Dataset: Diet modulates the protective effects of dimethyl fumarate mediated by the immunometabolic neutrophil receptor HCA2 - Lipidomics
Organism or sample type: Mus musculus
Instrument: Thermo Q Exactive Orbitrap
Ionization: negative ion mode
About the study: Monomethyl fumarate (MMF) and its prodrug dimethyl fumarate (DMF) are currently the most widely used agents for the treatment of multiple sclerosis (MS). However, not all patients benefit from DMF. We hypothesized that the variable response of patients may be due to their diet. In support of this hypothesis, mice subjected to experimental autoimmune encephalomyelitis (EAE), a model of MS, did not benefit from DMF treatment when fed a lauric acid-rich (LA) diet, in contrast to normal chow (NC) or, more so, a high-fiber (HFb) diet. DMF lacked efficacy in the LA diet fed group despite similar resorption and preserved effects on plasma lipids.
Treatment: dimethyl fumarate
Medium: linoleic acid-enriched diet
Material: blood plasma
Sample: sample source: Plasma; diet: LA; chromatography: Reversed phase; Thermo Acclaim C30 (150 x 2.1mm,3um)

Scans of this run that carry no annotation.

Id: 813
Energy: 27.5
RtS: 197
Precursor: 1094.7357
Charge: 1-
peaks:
(513.3690 100.0)
(506.3254 95.5)
(288.2926 98.7)
(281.2486 93.6)
(242.0805 5.7)
(231.2735 2.4)
(224.0707 12.4)
(170.1969 2.4)
(163.9332 2.1)
(91.9741 6.2)
(78.9595 2.3)

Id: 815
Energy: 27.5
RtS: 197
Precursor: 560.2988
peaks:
(560.3021 7.2)
(535.8643 4.8)
(335.0084 4.1)
(305.2487 100.0)
(254.0439 5.6)
(152.9974 7.1)
(91.9735 6.7)
(74.8844 4.2)

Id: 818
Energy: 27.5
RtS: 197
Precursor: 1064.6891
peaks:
(1017.6329 36.7)
(638.7350 32.0)
(543.3433 40.7)
(508.3349 57.5)
(507.3275 63.7)
(483.3257 37.3)
(481.3087 49.4)
(457.6643 31.1)
(288.2921 75.9)
(283.2561 45.3)
(282.2535 70.6)
(281.2486 55.7)
(256.2368 48.5)
(255.2337 82.0)
(103.0409 32.4)
(91.9762 100.0)
(74.0604 25.8)

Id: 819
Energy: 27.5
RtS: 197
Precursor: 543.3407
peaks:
(543.3417 8.5)
(511.3140 2.2)
(483.3181 2.3)
(288.2926 100.0)
(259.9193 1.5)
(257.2391 2.9)
(256.2379 5.3)
(254.0444 3.2)
(222.0173 2.2)
(159.0882 1.5)
(152.9969 4.2)
(118.1196 1.4)
(91.9779 1.7)
(91.9729 2.9)
(73.0834 1.2)

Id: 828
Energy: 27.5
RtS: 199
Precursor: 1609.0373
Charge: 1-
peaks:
(566.3422 1.5)
(506.3254 100.0)
(281.2729 1.5)
(281.2489 76.1)
(242.0808 2.3)
(224.0698 5.6)

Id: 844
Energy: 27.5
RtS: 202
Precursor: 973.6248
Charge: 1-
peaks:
(508.6968 10.9)
(478.2951 11.6)
(452.2814 41.7)
(420.9992 10.9)
(407.2224 10.3)
(281.2484 32.8)
(263.0954 11.2)
(259.0550 10.0)
(255.2335 100.0)
(178.9384 9.9)
(152.8195 9.6)
(141.8513 8.9)
(91.9785 18.1)
(91.9732 22.6)

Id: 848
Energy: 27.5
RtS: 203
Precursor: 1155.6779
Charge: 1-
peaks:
(1006.6913 4.5)
(872.9789 4.9)
(665.4319 3.9)
(598.0585 4.1)
(506.3283 14.3)
(321.2811 4.5)
(281.2486 17.3)
(276.3330 4.0)
(230.2901 3.6)
(200.0005 4.7)
(169.8350 3.4)
(129.9262 3.4)
(112.9872 100.0)
(91.9780 7.6)
(90.9314 3.9)

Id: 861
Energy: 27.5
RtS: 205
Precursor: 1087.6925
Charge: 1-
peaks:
(1075.0961 1.4)
(1059.1312 1.3)
(934.3536 1.6)
(862.8538 1.5)
(838.7302 1.6)
(605.0920 1.4)
(506.3254 100.0)
(398.1839 1.6)
(383.1390 1.2)
(281.2820 2.5)
(281.2489 98.0)
(242.0807 2.3)
(224.0696 8.6)
(167.2025 1.2)
(152.9971 1.6)
(104.0277 1.6)
(91.9766 2.4)
(83.0005 1.1)

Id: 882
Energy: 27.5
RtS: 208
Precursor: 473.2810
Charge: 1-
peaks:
(473.2834 100.0)
(468.9198 3.8)
(306.0019 4.3)
(229.9164 4.6)
(203.1670 4.8)
(200.9772 4.0)
(91.9768 10.6)
(63.0295 4.0)

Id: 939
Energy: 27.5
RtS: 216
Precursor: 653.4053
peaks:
(653.4053 100.0)
(527.1513 20.1)
(91.9771 57.9)
(91.9719 33.0)
(85.9544 15.9)
(60.9562 16.9)

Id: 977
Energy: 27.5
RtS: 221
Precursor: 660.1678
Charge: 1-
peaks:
(602.1624 100.0)
(570.1732 42.4)
(540.1646 4.9)
(526.1821 25.0)
(511.1593 23.8)
(216.9907 2.9)
(186.0139 2.3)
(116.0695 2.1)
(91.9764 6.3)
(91.9715 2.3)
(66.9098 5.0)
(66.9066 2.1)

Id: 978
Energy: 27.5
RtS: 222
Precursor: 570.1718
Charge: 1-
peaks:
(570.1718 16.2)
(526.1836 60.3)
(511.1607 100.0)
(458.4843 11.6)
(398.0693 12.3)
(382.2502 11.0)
(249.7897 11.4)
(91.9777 19.2)
(52.0728 9.1)
